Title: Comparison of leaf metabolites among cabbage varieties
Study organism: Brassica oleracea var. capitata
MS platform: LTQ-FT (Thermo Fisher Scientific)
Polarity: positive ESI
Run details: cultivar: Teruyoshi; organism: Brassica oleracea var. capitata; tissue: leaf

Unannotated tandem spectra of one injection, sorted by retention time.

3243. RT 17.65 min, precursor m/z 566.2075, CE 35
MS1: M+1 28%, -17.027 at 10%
485.525 100
502.955 88
547.957 88
311.070 71
483.366 63
528.009 53
175.106 48
379.152 47
499.951 41
224.920 41

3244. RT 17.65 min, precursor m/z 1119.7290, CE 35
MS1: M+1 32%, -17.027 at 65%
1083.986 100
1078.966 59
1062.109 54

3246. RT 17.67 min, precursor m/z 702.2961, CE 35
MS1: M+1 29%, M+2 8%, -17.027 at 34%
219.216 100
649.919 26
685.416 21
684.390 11
358.284 10
641.347 9
237.036 8
522.478 7
246.005 7
491.935 6

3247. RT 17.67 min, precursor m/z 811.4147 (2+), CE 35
736.684 100
680.148 49
737.492 30
681.039 21
1165.631 19
788.311 17
666.516 16
1164.641 11
723.066 11
1222.601 9

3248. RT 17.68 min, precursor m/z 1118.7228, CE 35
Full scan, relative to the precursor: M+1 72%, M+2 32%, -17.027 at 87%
1090.531 100

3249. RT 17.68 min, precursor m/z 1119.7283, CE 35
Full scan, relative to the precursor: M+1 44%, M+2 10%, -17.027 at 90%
1091.842 100
500.259 98

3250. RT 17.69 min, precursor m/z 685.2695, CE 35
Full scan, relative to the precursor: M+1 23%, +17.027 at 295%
430.000 100
572.156 53
618.211 51
428.902 43
649.646 39
476.417 36
284.181 35
559.309 30
341.757 28
480.765 23

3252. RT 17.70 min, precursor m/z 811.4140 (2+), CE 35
736.588 100
680.141 53
737.441 24
788.114 18
722.628 15
1164.516 14
1165.637 12
666.073 12
681.004 11
1221.652 7

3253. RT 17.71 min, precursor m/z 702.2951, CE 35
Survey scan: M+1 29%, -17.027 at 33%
219.192 100
684.300 27
670.702 23
686.477 21
522.453 16
340.229 15
473.497 15
571.113 11
683.368 11
685.261 10

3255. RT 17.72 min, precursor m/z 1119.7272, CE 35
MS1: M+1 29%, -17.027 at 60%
1087.686 100
681.262 42
1064.891 31

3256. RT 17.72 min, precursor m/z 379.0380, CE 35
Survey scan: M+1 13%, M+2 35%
310.961 100
309.984 31

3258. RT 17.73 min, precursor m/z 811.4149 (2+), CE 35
736.692 100
680.193 58
737.487 34
788.253 17
1165.601 15
1164.548 14
722.704 12
681.127 10
1222.547 9
666.587 8

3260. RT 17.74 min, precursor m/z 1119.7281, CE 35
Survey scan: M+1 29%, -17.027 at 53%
1054.860 100
1078.043 77
1036.914 61
796.904 30

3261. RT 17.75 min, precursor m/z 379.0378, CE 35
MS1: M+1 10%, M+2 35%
310.974 100
309.999 32

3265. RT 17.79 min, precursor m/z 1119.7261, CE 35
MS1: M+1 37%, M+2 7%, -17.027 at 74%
1100.726 100
1090.713 94
977.657 65
1101.673 51
817.036 46

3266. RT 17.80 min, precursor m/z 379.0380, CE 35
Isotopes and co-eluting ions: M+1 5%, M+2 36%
310.966 100
309.961 29

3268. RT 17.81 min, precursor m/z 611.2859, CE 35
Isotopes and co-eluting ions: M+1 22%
398.309 100
449.230 94
397.307 44
448.194 43
578.241 34
450.296 15
399.264 15
195.102 14
437.198 13
366.304 12

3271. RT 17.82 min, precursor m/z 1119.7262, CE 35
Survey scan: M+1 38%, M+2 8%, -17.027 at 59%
1053.236 100
1068.405 94
893.362 50
571.014 37
761.299 34
891.256 28
610.667 24
796.470 24

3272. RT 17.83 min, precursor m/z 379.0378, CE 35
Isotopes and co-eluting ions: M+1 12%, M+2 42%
310.975 100
309.962 31

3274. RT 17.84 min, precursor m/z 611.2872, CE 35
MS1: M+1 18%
449.208 100
398.239 91
397.229 41
448.223 39
578.233 30
450.263 28
399.275 22
195.085 14
437.206 12
579.263 12

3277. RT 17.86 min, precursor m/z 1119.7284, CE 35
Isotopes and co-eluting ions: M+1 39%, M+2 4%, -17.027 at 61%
1045.688 100

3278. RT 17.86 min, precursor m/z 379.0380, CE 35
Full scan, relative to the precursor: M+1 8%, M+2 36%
310.965 100
309.988 31

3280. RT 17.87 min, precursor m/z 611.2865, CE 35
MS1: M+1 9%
398.287 100
449.219 100
397.279 48
448.247 41
578.306 32
450.167 18
399.289 16
195.143 14
437.204 13
366.267 12

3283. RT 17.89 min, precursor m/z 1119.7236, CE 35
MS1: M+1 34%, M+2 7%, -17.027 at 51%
815.122 100
893.461 67
796.417 46
720.456 30
1083.060 28

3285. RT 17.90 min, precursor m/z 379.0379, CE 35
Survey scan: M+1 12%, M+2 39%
310.986 100
310.014 30

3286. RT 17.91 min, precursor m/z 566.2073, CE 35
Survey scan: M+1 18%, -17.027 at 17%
225.091 100
207.055 41
520.130 36
505.919 35
538.386 34
414.378 27
548.398 27
530.521 25
499.567 24
419.346 21

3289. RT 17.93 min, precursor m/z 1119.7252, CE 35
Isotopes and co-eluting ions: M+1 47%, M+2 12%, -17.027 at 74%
968.507 100
487.118 71
562.306 63
1090.615 53
571.486 50
1061.580 48
616.679 35
887.941 33
998.854 33

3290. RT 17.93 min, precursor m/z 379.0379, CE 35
310.960 100
309.982 32

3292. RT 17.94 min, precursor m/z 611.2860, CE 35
398.285 100
449.255 93
448.358 47
397.267 45
578.281 32
450.304 31
399.280 27
366.265 14
195.142 14
437.159 11

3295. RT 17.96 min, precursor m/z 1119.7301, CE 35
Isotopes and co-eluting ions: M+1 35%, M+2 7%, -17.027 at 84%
599.328 100
1103.122 61
667.114 56
571.438 52
356.271 34
1101.154 32
794.868 13

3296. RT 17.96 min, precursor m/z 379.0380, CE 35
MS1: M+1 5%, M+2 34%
310.960 100
309.961 31

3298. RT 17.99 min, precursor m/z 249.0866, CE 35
231.115 100
162.184 73
221.162 68
203.111 57
175.190 31
185.142 31
213.091 30
173.087 27
134.073 14
114.995 8

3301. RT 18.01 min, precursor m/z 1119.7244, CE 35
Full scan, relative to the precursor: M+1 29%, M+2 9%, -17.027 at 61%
707.613 100
1021.328 86
649.556 63
833.536 57
723.491 47
615.613 43

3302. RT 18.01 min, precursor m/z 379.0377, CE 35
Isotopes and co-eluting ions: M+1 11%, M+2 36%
310.987 100
309.991 35

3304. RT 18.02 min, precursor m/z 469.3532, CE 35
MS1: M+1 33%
450.739 100
280.272 65
329.651 58
459.898 48
347.189 44
260.300 43
424.120 37
425.694 31
379.827 26
429.343 26

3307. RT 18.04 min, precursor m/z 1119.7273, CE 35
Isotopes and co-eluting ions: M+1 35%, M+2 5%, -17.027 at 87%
1045.234 100
796.524 25
762.958 25
602.463 11

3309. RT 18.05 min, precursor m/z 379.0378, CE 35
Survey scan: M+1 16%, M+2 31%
310.983 100
310.004 30

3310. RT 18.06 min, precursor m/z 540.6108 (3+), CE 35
523.162 100
432.429 49
686.337 45
756.142 44
404.802 36
378.210 36
495.989 35
522.324 35
497.587 35
494.989 34

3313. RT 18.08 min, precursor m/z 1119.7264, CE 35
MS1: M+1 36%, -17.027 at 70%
1067.169 100
1061.415 44
588.470 16
778.406 9

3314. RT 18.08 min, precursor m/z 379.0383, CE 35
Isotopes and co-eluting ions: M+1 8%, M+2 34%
310.982 100
309.987 31

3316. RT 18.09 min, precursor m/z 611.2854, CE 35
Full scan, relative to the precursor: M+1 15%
398.301 100
449.216 95
397.290 39
448.232 36
450.304 28
578.275 27
399.287 23
195.089 13
366.233 13
437.174 12

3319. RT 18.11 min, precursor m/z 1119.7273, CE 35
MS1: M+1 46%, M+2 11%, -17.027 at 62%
649.378 100
549.291 85
684.541 33
957.555 22
910.833 20

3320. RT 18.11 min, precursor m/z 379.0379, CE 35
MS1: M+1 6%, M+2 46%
310.956 100
309.985 29

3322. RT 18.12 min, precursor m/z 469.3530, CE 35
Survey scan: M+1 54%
409.982 100
370.044 90
341.229 82
243.057 66
452.311 62
451.234 59
460.682 51
454.021 48
429.089 41
330.218 36

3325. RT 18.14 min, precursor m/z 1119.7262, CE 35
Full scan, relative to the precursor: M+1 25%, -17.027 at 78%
1101.595 100
1098.223 80
1002.916 20

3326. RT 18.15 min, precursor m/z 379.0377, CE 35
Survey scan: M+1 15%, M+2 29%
310.978 100
309.990 29

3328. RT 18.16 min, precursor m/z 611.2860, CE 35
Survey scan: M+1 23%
398.258 100
449.228 98
397.281 48
448.200 44
450.288 31
578.243 31
399.268 27
437.210 16
195.071 15
366.213 13

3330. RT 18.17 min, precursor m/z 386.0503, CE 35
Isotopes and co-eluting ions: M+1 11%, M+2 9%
257.013 100
310.978 11
240.025 10
208.948 9

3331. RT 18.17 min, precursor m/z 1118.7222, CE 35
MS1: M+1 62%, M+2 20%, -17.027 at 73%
373.368 100

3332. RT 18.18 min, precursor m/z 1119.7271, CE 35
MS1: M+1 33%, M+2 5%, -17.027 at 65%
737.353 100
691.197 67

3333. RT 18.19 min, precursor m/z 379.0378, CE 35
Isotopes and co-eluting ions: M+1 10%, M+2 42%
310.963 100
309.977 33

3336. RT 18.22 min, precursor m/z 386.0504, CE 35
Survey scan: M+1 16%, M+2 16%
256.955 100
311.055 11
209.048 9
239.963 8
368.037 2

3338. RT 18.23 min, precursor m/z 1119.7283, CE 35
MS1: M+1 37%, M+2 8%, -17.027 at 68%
1070.646 100
797.518 33
739.474 16

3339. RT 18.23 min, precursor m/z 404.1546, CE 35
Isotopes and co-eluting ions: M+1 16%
332.262 100
386.032 96
385.241 58
298.047 52
377.305 48
344.039 36
362.065 35
224.989 32
374.084 22

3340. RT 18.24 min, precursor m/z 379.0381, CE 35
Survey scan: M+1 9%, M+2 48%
311.059 100
310.031 35

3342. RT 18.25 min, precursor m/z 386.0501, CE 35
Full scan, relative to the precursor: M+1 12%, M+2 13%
256.982 100
311.123 10
239.943 9
209.049 9

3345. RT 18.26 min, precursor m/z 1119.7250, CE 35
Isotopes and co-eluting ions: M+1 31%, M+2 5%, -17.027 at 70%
928.393 100
987.767 17

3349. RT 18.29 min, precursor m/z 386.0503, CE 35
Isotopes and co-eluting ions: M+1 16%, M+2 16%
256.984 100
311.016 11
240.008 9
209.077 8
368.064 2

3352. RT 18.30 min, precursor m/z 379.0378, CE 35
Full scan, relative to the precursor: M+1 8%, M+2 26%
310.945 100
309.935 28

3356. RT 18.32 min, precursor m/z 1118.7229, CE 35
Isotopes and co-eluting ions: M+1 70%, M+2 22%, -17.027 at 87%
666.130 100

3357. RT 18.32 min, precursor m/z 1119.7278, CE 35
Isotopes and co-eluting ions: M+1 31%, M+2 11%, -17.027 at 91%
558.575 100
609.040 56
833.954 49
1069.162 32
722.462 20

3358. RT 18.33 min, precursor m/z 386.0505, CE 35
256.967 100
310.973 11
209.088 9
239.967 8
368.036 2

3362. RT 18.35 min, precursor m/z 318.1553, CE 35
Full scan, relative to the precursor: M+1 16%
175.160 100
300.159 97
301.219 80
158.121 60
258.171 31
144.176 29
157.103 25
240.167 6
201.203 6
259.260 5

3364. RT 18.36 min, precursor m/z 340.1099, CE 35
148.081 100
321.997 50
147.102 44
322.744 16
211.057 14
298.938 10
293.794 10
167.129 9
308.167 7
227.950 6

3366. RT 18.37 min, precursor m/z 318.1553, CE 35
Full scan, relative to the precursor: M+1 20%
175.185 100
300.143 97
301.117 77
158.131 57
144.149 28
258.125 26
157.119 18
201.173 7
283.072 4
259.199 3

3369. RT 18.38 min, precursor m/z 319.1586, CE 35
175.162 100
301.138 87
300.122 80
158.146 60
144.104 30
258.154 24
302.262 22
157.195 21
259.154 11
145.162 6

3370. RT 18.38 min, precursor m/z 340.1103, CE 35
148.110 100
322.102 75
147.120 75
323.968 35
294.076 34
280.204 20
337.158 15
269.319 15
281.231 14
317.204 12

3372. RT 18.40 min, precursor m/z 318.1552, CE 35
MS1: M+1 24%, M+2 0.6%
300.172 100
175.113 93
301.239 87
144.147 36
258.106 29
157.174 23
259.198 6
240.200 5
112.116 4
201.100 4

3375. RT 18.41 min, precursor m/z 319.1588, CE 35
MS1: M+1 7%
301.160 100
175.171 93
300.168 75
158.130 60
144.128 30
302.123 29
258.113 23
157.186 22
176.183 17
259.185 12

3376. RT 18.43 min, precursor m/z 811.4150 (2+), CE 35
737.122 100
736.503 60
680.154 43
680.951 22
666.470 21
1165.568 21
788.324 19
793.531 16
722.767 15
1164.583 12

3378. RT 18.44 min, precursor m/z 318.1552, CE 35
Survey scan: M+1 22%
300.172 100
175.192 99
301.209 74
158.199 53
157.196 21
258.237 20
201.211 6
240.151 5
283.073 2
259.189 2

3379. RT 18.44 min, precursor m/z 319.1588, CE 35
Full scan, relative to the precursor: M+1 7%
301.121 100
175.177 80
158.131 48
300.113 47
302.150 45
144.113 23
157.147 18
259.142 16
258.120 15
159.121 15

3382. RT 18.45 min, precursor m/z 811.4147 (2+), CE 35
736.638 100
680.078 53
666.187 18
737.399 17
1164.558 16
788.532 13
722.671 12
681.006 10
1165.589 10
793.245 7

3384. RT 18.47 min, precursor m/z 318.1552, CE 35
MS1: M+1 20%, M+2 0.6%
175.188 100
300.151 99
301.235 79
258.241 26
144.064 25
157.185 18
201.091 6
259.220 3
240.107 3
113.128 2

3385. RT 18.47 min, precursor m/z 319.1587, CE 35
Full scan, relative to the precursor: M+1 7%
301.149 100
175.176 83
300.180 52
158.138 52
302.234 45
176.159 28
144.079 23
157.205 19
259.228 17
159.135 16

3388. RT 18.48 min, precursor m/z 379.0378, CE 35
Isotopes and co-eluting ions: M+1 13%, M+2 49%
310.991 100
309.989 30

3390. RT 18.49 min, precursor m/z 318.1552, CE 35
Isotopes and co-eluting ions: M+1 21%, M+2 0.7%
175.180 100
300.163 90
301.238 84
158.200 59
144.106 30
258.084 30
157.160 21
201.173 5
259.205 4
283.259 4

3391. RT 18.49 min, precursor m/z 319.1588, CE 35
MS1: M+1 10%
175.168 100
301.115 97
300.114 73
158.126 61
302.116 28
144.108 28
157.178 21
258.125 20
259.117 11
159.191 10

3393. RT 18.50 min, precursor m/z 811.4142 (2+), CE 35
736.612 100
679.912 27
680.587 27
737.468 19
788.096 17
1164.520 16
666.195 14
722.646 13
1165.533 11
793.188 7

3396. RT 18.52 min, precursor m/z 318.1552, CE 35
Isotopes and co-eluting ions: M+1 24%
175.165 100
300.173 89
301.241 81
144.064 32
258.141 25
283.293 4
240.151 4
201.144 4
259.152 3
284.258 3

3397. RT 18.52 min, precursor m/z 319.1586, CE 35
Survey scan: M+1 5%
175.169 100
301.134 93
300.138 77
158.129 58
302.120 31
144.120 28
157.174 21
258.121 19
259.132 11
159.134 10

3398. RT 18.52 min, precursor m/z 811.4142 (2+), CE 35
736.611 100
680.061 46
788.107 18
1164.593 17
737.536 12
1165.565 8
681.028 8
722.363 7
723.097 7
1065.433 7

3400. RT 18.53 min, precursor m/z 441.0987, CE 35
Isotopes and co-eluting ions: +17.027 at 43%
343.895 100
326.314 35
345.969 34
374.166 24
422.014 21
423.450 19
197.819 16
395.038 15
261.248 15
397.022 15

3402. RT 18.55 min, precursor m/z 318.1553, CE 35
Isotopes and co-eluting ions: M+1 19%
175.161 100
300.173 91
301.148 69
158.137 56
144.048 31
258.222 25
157.185 22
201.207 6
240.255 5
112.147 4

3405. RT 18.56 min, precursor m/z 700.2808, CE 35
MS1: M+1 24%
234.940 100
341.192 75
323.284 22
359.022 21
520.463 19
681.268 17
291.342 9
271.171 9
538.153 7
559.361 6

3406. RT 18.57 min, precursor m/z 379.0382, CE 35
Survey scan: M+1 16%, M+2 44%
310.925 100
309.977 32

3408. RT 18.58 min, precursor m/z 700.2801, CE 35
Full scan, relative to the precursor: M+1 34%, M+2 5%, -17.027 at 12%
234.906 100
341.035 85
271.230 14
520.292 14
323.169 13
291.247 11
358.719 10
629.020 6
681.346 4
682.235 4

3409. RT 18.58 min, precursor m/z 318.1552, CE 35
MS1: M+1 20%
300.144 100
175.153 95
301.141 82
158.142 59
144.109 35
258.187 26
157.169 24
201.161 6
139.132 4
259.187 3

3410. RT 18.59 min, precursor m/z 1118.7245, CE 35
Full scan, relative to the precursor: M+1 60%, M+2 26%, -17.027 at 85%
892.446 100

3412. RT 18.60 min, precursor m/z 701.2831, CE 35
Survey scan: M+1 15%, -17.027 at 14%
341.147 100
235.911 53
342.194 52
550.978 51
291.199 43
476.291 32
682.921 31
536.348 29
454.776 29
592.079 22

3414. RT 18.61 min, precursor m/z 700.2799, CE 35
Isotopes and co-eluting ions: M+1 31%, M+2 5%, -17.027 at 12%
341.163 100
234.928 72
323.235 19
205.074 10
520.380 8
358.780 8
291.131 7
289.201 5
452.050 5
490.163 5

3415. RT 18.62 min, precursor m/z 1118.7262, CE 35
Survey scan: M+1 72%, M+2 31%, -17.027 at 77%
764.088 100

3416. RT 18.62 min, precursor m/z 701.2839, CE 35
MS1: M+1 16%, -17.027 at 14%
236.122 100
341.143 77
342.162 61
521.133 35
554.231 31
441.378 24
343.879 17
591.081 16
490.343 12
500.971 11

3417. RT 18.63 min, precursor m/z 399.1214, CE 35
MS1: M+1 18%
237.135 100
160.067 27
279.145 5
382.079 2

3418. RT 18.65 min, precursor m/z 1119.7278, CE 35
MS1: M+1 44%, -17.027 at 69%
1078.892 100
1061.586 38
963.290 26

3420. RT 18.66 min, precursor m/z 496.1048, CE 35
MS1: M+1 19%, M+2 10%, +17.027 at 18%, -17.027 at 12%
479.114 100
399.047 26
375.089 25
416.137 14
274.080 10
297.284 8
456.044 8
450.373 7
371.246 7
184.182 5

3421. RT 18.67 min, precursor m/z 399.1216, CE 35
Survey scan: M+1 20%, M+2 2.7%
237.019 100
160.086 27
279.141 3

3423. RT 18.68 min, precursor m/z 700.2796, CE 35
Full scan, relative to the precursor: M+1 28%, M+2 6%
341.104 100
235.023 59
682.397 26
291.149 23
634.142 21
323.267 18
271.004 15
207.242 13
490.114 12
690.262 12

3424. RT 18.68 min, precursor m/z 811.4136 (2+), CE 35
736.581 100
680.073 46
737.456 18
788.167 16
1164.602 15
1165.612 10
722.673 10
666.529 8
793.633 7
680.961 7

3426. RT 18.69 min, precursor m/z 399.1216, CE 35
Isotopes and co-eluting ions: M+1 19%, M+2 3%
237.009 100
160.117 29
